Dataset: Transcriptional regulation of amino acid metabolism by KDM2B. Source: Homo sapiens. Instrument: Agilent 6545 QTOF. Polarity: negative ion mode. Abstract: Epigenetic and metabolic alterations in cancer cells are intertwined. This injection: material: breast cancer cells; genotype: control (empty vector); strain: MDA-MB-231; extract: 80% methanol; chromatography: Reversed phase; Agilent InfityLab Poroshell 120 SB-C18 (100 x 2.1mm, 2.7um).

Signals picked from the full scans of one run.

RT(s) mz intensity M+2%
165 476.0755 1.9e5 -
165 779.1865 1.2e5 15
165 556.0405 8.9e4 -
165 414.0735 2.3e5 37
165 129.0542 1.4e5 -
165 477.0130 9.4e4 -
165 162.9849 5.2e4 -
165 432.0163 4.9e4 63
165 462.0487 4.4e4 -
166 259.1292 2.9e5 -
166 438.0531 5.7e4 -
166 272.0887 5.5e4 -
166 468.4993 5.0e4 -
166 415.2306 4.2e4 -
166 482.1453 6.4e4 -
167 579.0281 2.7e5 -
167 479.0902 1.7e5 10
167 163.0044 5.1e4 -
168 190.0006 9.3e4 -
168 184.0602 1.6e5 -
169 235.0716 4.3e4 -
169 174.0444 7.4e4 -
170 281.9500 9.0e4 -
170 259.8934 5.4e4 -
170 102.0182 8.6e4 -
170 271.9213 4.6e4 -
171 261.8908 4.6e4 -
171 545.1678 3.9e4 -
171 330.1136 4.4e4 -
172 201.1234 2.6e5 -
173 219.0768 2.1e5 -
173 328.1161 1.3e5 -
174 302.0519 9.3e4 -
175 144.0653 2.8e5 -
175 356.0685 6.0e4 -
175 174.9550 3.0e5 -
175 506.1550 1.7e5 -
175 322.8640 4.4e4 -
175 324.8609 4.3e4 -
176 286.8875 5.0e4 -
